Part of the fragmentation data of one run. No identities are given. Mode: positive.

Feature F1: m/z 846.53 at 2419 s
#peak_mz	intensity
146.98	100
184.08	60
846.53	60
843.50	57
666.52	54
842.60	53
667.47	48
600.49	45
778.54	45
779.53	45
164.11	42
808.59	42
846.63	39
613.39	36
645.57	36
661.48	35
813.50	35
167.99	34
664.50	33
843.94	31
181.07	31
577.53	31
147.98	30
646.48	30
657.52	30
703.56	30
180.79	29
595.45	29

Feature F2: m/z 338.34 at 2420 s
#peak_mz	intensity
338.34	100
321.32	27
97.01	27
52.32	26
237.22	26
322.32	25
205.19	23
265.25	23
93.96	23
100.47	22
175.59	22
338.25	21
240.23	21
220.81	20
200.15	19
296.29	19
303.30	19
74.38	18
325.19	18
48.06	18
295.20	17
164.15	14
155.14	8

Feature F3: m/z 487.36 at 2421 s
#peak_mz	intensity
487.36	100
485.39	45
485.36	34
163.09	33
420.26	32
328.73	30
137.13	29
179.10	29
487.43	25
417.19	21
417.26	21
349.22	20
132.10	19
446.27	19
395.15	18
308.93	17
485.10	16
119.08	16
203.85	16
485.35	16
409.04	15
328.92	15
459.45	14
465.63	10
487.76	10
485.26	9
445.56	7

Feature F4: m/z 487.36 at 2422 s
#peak_mz	intensity
487.36	100
204.61	38
484.44	31
420.26	29
232.07	27
485.30	27
485.14	25
341.52	24
206.08	24
487.31	23
466.32	22
485.36	22
487.44	21
264.27	20
482.75	19
240.91	17
330.88	17
171.11	17
129.50	16
287.09	15
417.26	14
485.23	14
396.30	14
293.28	13
429.25	13
483.78	13
484.37	13
217.58	12

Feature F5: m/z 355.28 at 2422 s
#peak_mz	intensity
355.28	100
355.25	55
353.42	39
200.92	38
353.31	38
287.13	34
159.65	30
280.27	30
167.99	28
303.31	28
313.29	24
322.32	23
338.36	23
156.14	21
296.33	21
210.23	19
353.18	19
353.21	19
309.17	17
355.05	17
355.32	11
55.12	4
145.14	4

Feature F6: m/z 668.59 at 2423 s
#peak_mz	intensity
668.60	100
668.51	67
283.12	36
317.22	32
527.42	32
184.07	29
309.30	28
649.62	27
533.26	26
309.14	26
561.27	26
184.75	24
270.99	24
601.26	24
606.38	24
242.06	24
666.41	24
360.33	23
666.66	23
668.37	23
600.27	23
313.29	22
668.69	22
333.19	21
665.41	21
615.42	21
114.02	20
284.49	20

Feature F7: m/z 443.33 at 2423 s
#peak_mz	intensity
443.34	100
441.33	31
441.79	30
323.13	28
443.22	25
205.28	24
415.99	24
443.28	24
171.11	23
106.33	22
279.21	22
374.22	22
385.35	22
385.47	22
284.84	21
426.39	19
440.40	19
441.29	19
175.06	19
280.91	19
441.22	19
405.27	18
407.01	18
439.65	18
357.23	18
327.18	13
373.22	12
427.33	10

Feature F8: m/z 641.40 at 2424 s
#peak_mz	intensity
641.41	100
465.37	52
639.39	36
435.37	35
641.49	34
466.38	33
205.37	24
353.27	22
581.12	22
606.43	22
261.00	22
598.79	21
279.16	21
330.89	21
608.11	21
349.20	20
463.32	20
131.88	20
624.34	20
421.23	19
390.11	19
502.22	19
628.64	19
632.48	19
217.03	18
638.38	18
641.59	18
176.11	18

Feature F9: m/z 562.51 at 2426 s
#peak_mz	intensity
562.51	100
136.10	31
560.50	23
222.18	22
195.09	21
263.27	21
355.34	21
512.97	21
211.11	21
559.34	20
560.39	20
419.29	20
457.24	20
279.14	19
250.20	19
91.05	18
227.17	18
562.61	18
307.22	16
547.51	16
333.28	16
461.36	16
312.80	15
347.46	15
559.29	15
234.53	15
517.33	14
559.38	14

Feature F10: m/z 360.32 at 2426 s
#peak_mz	intensity
360.32	100
360.35	47
226.95	42
142.07	35
318.27	33
358.28	32
119.07	30
358.39	29
360.24	29
360.15	23
149.02	22
299.16	22
358.14	20
155.41	18
292.26	18
319.25	17
357.81	16
295.07	15
290.95	13
308.44	12

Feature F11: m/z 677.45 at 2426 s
#peak_mz	intensity
677.44	100
184.07	26
331.16	24
306.20	24
583.25	23
226.96	22
341.35	22
498.69	22
185.19	22
675.93	22
322.31	21
337.28	21
653.44	21
339.35	20
389.11	20
338.33	20
639.53	20
407.15	19
615.34	18
637.37	18
477.40	17
578.41	17
675.45	17
613.50	17
675.54	17
96.17	16
249.14	16
644.05	16

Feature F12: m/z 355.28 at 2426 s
#peak_mz	intensity
355.28	100
325.33	28
292.01	27
282.89	24
331.30	24
355.35	23
189.97	23
220.86	23
338.34	22
353.33	22
321.32	21
233.19	20
319.22	20
210.33	19
195.06	18
240.92	15
353.15	14
319.78	13
309.17	12
328.19	12
352.64	11
322.89	9
338.91	9
355.52	9
321.99	7
352.29	7
355.56	4

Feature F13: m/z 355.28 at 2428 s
#peak_mz	intensity
355.29	100
338.34	47
296.29	34
296.09	31
264.76	28
220.42	28
219.18	27
227.15	27
198.18	25
277.98	24
221.12	23
355.24	23
353.14	23
341.07	22
216.94	21
253.24	21
353.28	21
321.36	20
353.17	19
307.69	19
97.05	18
337.14	17
249.19	13

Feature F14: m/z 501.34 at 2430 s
#peak_mz	intensity
501.33	100
499.31	55
226.96	49
499.28	48
499.33	43
438.28	40
446.40	37
498.80	37
361.10	35
324.84	34
273.18	33
501.28	33
477.41	32
501.53	32
82.05	31
473.14	31
501.43	31
499.35	29
137.37	27
461.31	27
501.46	27
183.17	24
195.00	24
279.21	24
414.19	24
435.16	23
207.04	22
429.80	22

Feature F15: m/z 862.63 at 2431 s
#peak_mz	intensity
184.07	100
858.59	41
862.63	41
860.62	40
111.11	25
677.54	25
859.68	24
859.57	22
167.97	22
185.07	21
135.12	20
859.62	20
385.91	16
656.57	15
113.73	15
550.48	15
859.20	15
860.46	15
676.54	14
262.05	14
697.45	14
106.17	14
186.08	14
589.11	14
792.50	14
146.98	14
538.29	14
828.65	14

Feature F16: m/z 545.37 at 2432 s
#peak_mz	intensity
545.37	100
543.37	53
541.83	32
339.26	31
271.26	29
369.30	29
341.31	28
157.07	27
371.30	27
376.33	27
131.10	26
74.77	24
141.08	24
406.95	23
527.33	23
543.50	23
545.26	23
351.32	22
273.19	22
410.14	20
499.36	20
542.36	20
94.32	20
201.17	20
256.26	20
545.46	20
217.10	19
447.13	19

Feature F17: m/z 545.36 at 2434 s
#peak_mz	intensity
545.36	100
380.12	51
543.36	48
545.29	44
127.15	43
135.01	42
363.93	39
464.84	39
543.26	38
141.08	37
408.52	37
273.18	36
343.12	35
545.48	35
341.17	32
542.83	31
507.29	30
349.86	29
542.57	27
387.29	25
542.23	25
409.17	24
497.34	24
543.46	23
207.10	22
510.24	22
522.33	20
543.49	20

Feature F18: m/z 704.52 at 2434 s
#peak_mz	intensity
184.07	100
704.53	72
184.10	24
367.32	22
702.50	18
360.33	16
704.59	15
95.09	13
63.04	12
80.98	11
183.39	11
67.48	11
125.00	11
469.32	11
363.33	10
411.21	10
425.69	10
191.13	10
185.07	10
128.66	10
561.47	10
185.12	9
701.54	9
164.34	9
184.03	9
562.26	9
141.13	9
82.87	9

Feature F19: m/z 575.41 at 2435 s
#peak_mz	intensity
575.42	100
573.39	28
104.11	24
572.45	20
309.22	19
415.30	19
184.11	18
575.62	18
572.55	17
527.39	16
486.35	15
262.24	15
490.37	15
575.28	15
227.63	14
402.37	14
514.33	13
572.38	13
573.29	13
399.17	12
273.25	11
351.25	11
575.49	11
519.00	10
537.47	10
273.17	9
565.81	7
560.41	6

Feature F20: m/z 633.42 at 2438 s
#peak_mz	intensity
633.42	100
633.50	30
159.96	21
213.15	20
430.92	20
631.42	19
493.41	18
475.35	17
631.33	16
630.57	15
264.28	15
163.63	15
153.12	14
232.13	14
618.63	14
467.81	14
631.46	14
131.08	13
273.18	13
301.13	13
397.31	13
629.41	13
631.48	13
142.03	13
631.44	13
576.50	12
591.18	12
629.45	12

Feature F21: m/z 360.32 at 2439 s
#peak_mz	intensity
360.32	100
360.37	10
360.39	5
150.33	5
165.64	5
226.95	5
292.12	4
249.04	4
119.08	4
330.77	4
333.24	4
358.13	4
360.55	4
200.44	3
318.88	3
269.23	3
358.38	3
213.88	3
358.28	3
345.25	3
219.08	3
279.10	3
360.71	3
358.34	3
320.05	2
127.61	2
166.50	2
357.19	2

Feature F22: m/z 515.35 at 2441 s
#peak_mz	intensity
515.36	100
515.30	41
515.47	31
393.67	30
381.32	26
358.31	23
513.40	22
406.88	22
472.83	22
473.25	21
513.34	21
515.42	21
416.27	19
400.44	18
515.16	18
475.29	17
413.18	17
513.48	16
512.63	11
381.16	11
497.37	10
191.73	9
515.11	9
433.38	8
448.88	8
63.04	7

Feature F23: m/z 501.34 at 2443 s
#peak_mz	intensity
501.34	100
499.36	45
501.42	33
301.13	31
120.04	29
190.77	27
362.67	27
433.37	26
100.08	25
468.74	24
493.83	24
452.28	23
498.83	23
175.15	22
499.28	20
372.23	19
499.31	19
216.11	18
476.38	18
498.41	17
498.05	17
308.37	15
262.57	13
436.23	12
484.31	11
477.59	10
89.85	3
102.93	3

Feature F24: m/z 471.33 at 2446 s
#peak_mz	intensity
471.32	100
125.99	24
236.94	24
57.04	21
328.10	17
193.08	16
221.62	16
299.98	16
469.31	15
380.97	15
201.19	14
213.19	13
437.66	13
404.29	10
412.29	9
403.30	8
468.61	6
76.16	2
208.22	2
355.29	2
431.90	2

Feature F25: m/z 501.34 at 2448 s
#peak_mz	intensity
501.35	100
372.22	49
242.11	38
312.16	35
171.11	34
218.13	31
373.22	31
498.31	30
329.23	29
486.32	29
434.85	28
108.59	27
456.24	26
501.50	25
303.81	24
350.21	24
365.26	24
167.07	24
386.37	24
499.39	24
477.39	23
499.31	23
483.43	22
484.29	22
243.12	22
350.17	22
389.32	20
501.46	19

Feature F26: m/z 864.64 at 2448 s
#peak_mz	intensity
184.07	100
861.61	51
862.61	35
832.55	27
262.05	24
52.34	22
860.62	22
864.69	22
101.42	21
96.37	21
756.61	20
140.59	20
339.28	19
537.16	19
864.63	19
679.49	19
797.53	18
576.50	18
643.16	18
487.36	18
207.06	17
333.23	17
494.27	17
627.43	17
186.08	16
506.38	16
718.99	16
796.53	16

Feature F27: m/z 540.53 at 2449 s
#peak_mz	intensity
537.41	100
540.53	92
284.29	62
273.30	61
538.41	59
266.29	57
160.95	41
520.49	41
203.09	40
495.32	37
141.08	36
540.85	36
485.85	33
170.11	32
489.43	32
151.02	31
174.12	31
525.63	31
521.50	30
523.52	30
53.94	29
240.27	27
538.45	27
136.12	27
253.83	27
302.31	26
368.30	26
401.33	26

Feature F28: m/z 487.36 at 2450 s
#peak_mz	intensity
487.36	100
349.20	25
399.61	22
221.13	21
385.24	21
187.03	20
470.79	18
481.29	18
202.10	17
487.21	16
446.27	15
484.29	15
485.73	15
449.29	15
360.32	14
153.04	13
484.74	13
413.29	13
445.27	13
485.34	13
487.71	13
467.34	12
483.88	12
485.13	9
485.23	9
483.27	7
485.46	6
213.20	5

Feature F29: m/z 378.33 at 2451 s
#peak_mz	intensity
378.34	100
360.72	26
378.21	26
372.53	26
104.11	25
166.17	25
59.83	24
291.17	23
362.27	21
133.09	20
376.31	19
298.63	19
275.17	18
278.24	18
164.18	17
255.24	17
343.06	17
165.75	16
334.44	15
374.32	13
374.85	8

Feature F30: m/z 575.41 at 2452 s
#peak_mz	intensity
575.41	100
554.28	25
283.27	24
558.45	23
149.23	22
377.21	22
573.41	22
165.62	21
575.09	21
282.28	20
367.26	19
575.27	18
265.27	17
368.32	17
573.45	17
532.97	16
354.33	15
427.30	14
505.81	14
395.20	13
573.54	11
575.31	11
539.49	11
573.26	9
555.44	7

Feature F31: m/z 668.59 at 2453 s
#peak_mz	intensity
668.59	100
668.42	34
516.51	26
365.19	26
362.30	25
79.45	24
337.13	24
557.69	24
280.07	23
664.97	23
665.11	23
489.37	22
349.23	21
666.94	19
541.32	19
332.28	18
664.51	18
338.26	18
665.52	18
385.20	17
623.27	16
664.92	16
665.47	16
668.47	16
360.32	16
603.39	15
603.43	15
99.48	15

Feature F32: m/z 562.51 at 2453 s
#peak_mz	intensity
562.51	100
560.39	74
559.40	54
562.58	48
379.23	38
547.55	37
562.86	36
113.99	35
136.69	34
514.98	34
528.54	34
374.26	34
386.90	34
207.63	33
136.06	32
179.07	30
142.96	29
185.37	29
260.93	29
425.33	29
263.16	28
556.53	28
562.67	26
184.07	25
495.22	25
544.31	25
558.45	25
560.52	25

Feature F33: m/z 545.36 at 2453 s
#peak_mz	intensity
545.36	100
543.40	46
545.57	33
430.95	32
210.18	31
76.27	30
328.28	30
152.05	28
467.28	28
545.29	27
283.25	25
487.28	23
543.33	19
461.33	18
528.38	18
226.89	16
487.42	16
388.21	12
538.50	12
543.26	10
321.27	5
47.31	4

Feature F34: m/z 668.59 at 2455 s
#peak_mz	intensity
668.60	100
332.13	13
133.10	13
142.94	13
389.35	13
184.07	13
389.27	12
180.08	12
207.10	12
329.36	12
642.50	12
665.40	12
333.16	11
274.17	11
217.12	11
219.55	11
340.35	11
601.25	11
668.68	10
309.30	10
530.25	10
593.24	10
665.46	10
372.17	9
657.15	8
664.48	8
665.22	8
666.45	8

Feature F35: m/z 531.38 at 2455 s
#peak_mz	intensity
531.39	100
529.40	32
319.14	31
438.19	27
151.09	25
188.97	24
344.77	22
332.17	20
497.55	20
529.31	20
381.11	20
473.37	19
517.37	19
518.54	19
531.28	18
355.22	15
510.39	15
529.45	14
384.25	14
528.47	13
487.28	13
512.34	13
517.93	13
411.45	12
526.50	12
527.73	12
338.14	11
531.31	8

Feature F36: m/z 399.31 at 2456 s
#peak_mz	intensity
399.31	100
354.02	32
292.65	28
379.39	28
399.27	28
399.23	25
257.10	24
397.29	22
303.32	21
311.29	21
397.31	19
379.29	19
399.18	18
379.32	16
93.62	16
380.33	14
388.74	14
397.22	14
379.51	10
380.71	9
394.63	6

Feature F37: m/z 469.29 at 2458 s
#peak_mz	intensity
469.31	100
403.28	40
244.37	33
204.12	33
185.14	31
469.37	29
270.20	26
343.22	26
448.33	25
84.29	23
209.07	22
253.47	22
207.91	21
469.22	21
404.31	20
61.99	19
466.52	19
404.27	19
467.25	19
321.11	18
466.27	18
203.42	17
344.23	17
467.30	17
467.37	17
466.31	16
266.66	15
422.16	12

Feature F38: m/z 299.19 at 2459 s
#peak_mz	intensity
299.20	100
200.98	23
284.14	22
229.09	19
221.19	18
280.18	17
255.28	17
297.26	16
281.24	15
207.54	14
108.77	14
273.13	12
139.12	11
299.44	7
45.71	3
181.72	3

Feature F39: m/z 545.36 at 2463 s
#peak_mz	intensity
545.37	100
543.45	13
166.30	11
371.17	11
545.12	10
487.32	10
503.14	9
497.22	8
143.08	8
459.24	8
504.32	8
210.19	7
543.41	7
475.34	7
131.05	7
505.41	7
539.08	7
542.35	7
254.88	7
142.09	6
369.31	6
367.30	6
446.27	6
499.36	6
525.32	6
529.42	6
542.23	5
434.85	5

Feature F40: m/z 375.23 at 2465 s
#peak_mz	intensity
375.22	100
372.29	31
227.10	22
238.37	17
224.04	16
306.35	16
369.96	16
373.20	16
152.08	15
202.52	15
207.95	15
248.16	15
284.27	15
291.87	15
375.34	15
373.17	14
247.34	13
367.75	13
375.31	12
53.69	11
187.10	11
205.12	11
283.36	11
133.75	11
317.25	11
290.25	10
329.19	10
166.61	9

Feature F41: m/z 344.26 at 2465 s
#peak_mz	intensity
344.26	100
344.22	69
78.59	58
200.21	40
240.27	38
200.39	37
225.09	36
342.27	34
344.17	32
299.25	25
341.19	25
289.63	22
299.20	19
99.38	16
182.83	15
243.25	15
301.20	15
184.18	14
344.34	9

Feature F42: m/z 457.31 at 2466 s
#peak_mz	intensity
457.31	100
221.10	32
455.29	32
455.39	30
429.65	28
455.45	28
360.33	27
391.36	26
455.34	26
455.25	22
414.18	21
441.33	21
441.37	20
256.06	18
426.22	18
436.40	17
384.20	14
240.29	13
415.31	13
349.86	9
85.85	4

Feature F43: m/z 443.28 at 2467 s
#peak_mz	intensity
443.28	100
443.34	15
441.25	10
379.33	5
306.82	5
383.26	4
245.31	4
80.52	4
443.40	4
122.40	4
254.53	4
324.22	4
197.21	4
378.32	4
405.18	4
443.03	3
443.18	3
363.34	3
441.37	3
339.64	3
327.23	3
384.77	3
389.23	3
258.19	3
82.20	3
169.14	3
343.07	3
396.58	3

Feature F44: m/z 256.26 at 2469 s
#peak_mz	intensity
256.27	100
102.24	18
173.15	17
167.14	16
93.05	14
221.24	13
254.20	12
185.09	11
249.20	11
214.22	9
256.07	9
149.23	9
256.15	7

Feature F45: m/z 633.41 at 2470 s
#peak_mz	intensity
633.41	100
631.48	46
633.14	38
279.20	22
622.57	21
630.36	21
510.33	20
137.09	20
215.07	20
616.46	20
633.58	20
381.75	19
563.38	19
599.96	19
630.78	19
562.52	19
233.17	18
289.10	18
281.27	17
609.40	17
612.30	17
631.43	17
489.34	17
633.50	17
630.48	16
433.26	16
587.42	16
342.29	15

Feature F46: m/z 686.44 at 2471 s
#peak_mz	intensity
686.44	100
133.10	27
585.89	27
684.01	27
684.38	27
184.07	26
247.09	24
378.34	22
350.20	21
671.70	21
333.23	20
411.25	19
443.33	19
683.44	19
683.52	19
619.44	19
684.64	18
197.97	18
365.44	17
443.28	17
544.42	17
648.32	17
434.32	17
578.01	17
629.37	17
249.07	16
327.20	16
349.23	16

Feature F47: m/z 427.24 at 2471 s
#peak_mz	intensity
427.24	100
425.28	77
427.30	66
203.03	40
382.42	39
135.01	37
425.19	35
189.16	33
366.35	32
145.51	31
425.35	29
357.19	28
408.32	24
424.30	24
226.95	23
427.18	23
427.08	22
406.36	21
149.05	17
422.19	15
420.92	12
410.62	10
279.27	8
409.06	7
380.62	4

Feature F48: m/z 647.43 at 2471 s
#peak_mz	intensity
647.43	100
628.61	30
644.42	30
311.26	27
184.07	24
209.38	23
214.11	22
645.35	22
645.56	21
645.60	21
221.09	21
614.38	20
641.94	20
454.40	19
577.53	19
601.45	19
610.60	19
630.63	19
558.46	18
645.40	18
126.35	18
419.27	18
647.58	18
295.20	17
332.36	17
643.52	17
645.43	17
246.57	17

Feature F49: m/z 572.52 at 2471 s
#peak_mz	intensity
184.08	100
530.49	93
572.38	93
568.95	88
311.29	87
436.27	85
544.51	83
423.39	82
469.37	73
572.50	72
356.19	67
391.31	67
443.27	65
453.31	63
569.33	63
570.44	62
572.46	60
424.21	57
532.31	57
435.20	55
565.65	55
343.79	53
568.42	53
444.23	52
554.53	52
570.34	52
372.22	47
487.35	47

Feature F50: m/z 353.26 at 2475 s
#peak_mz	intensity
353.27	100
338.34	75
311.15	39
331.35	39
56.57	32
328.22	30
141.13	28
226.21	28
335.28	27
135.37	25
353.33	24
184.07	23
330.80	23
338.38	23
251.15	22
337.21	22
57.94	21
317.28	21
331.70	20
147.12	19
324.26	19
303.84	16
340.90	12
137.13	10
299.36	6
65.80	4

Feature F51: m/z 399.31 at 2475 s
#peak_mz	intensity
399.31	100
399.21	43
245.06	27
379.30	27
397.32	26
380.34	25
399.25	22
369.60	21
321.29	20
358.17	18
397.22	18
149.66	17
355.32	17
381.32	17
286.25	14
103.73	14
123.10	12
395.18	9

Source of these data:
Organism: Mus musculus
Instrument: maXis
Study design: Mass spectrometry of mouse samples from a maternal immune stimulation model of autism. Samples cover feces, intestine, cecum, brain and serum, plus plant feed and control runs.
Material: intestine
Project: Autism MIA mouse model 20140808
Keywords: proteomics
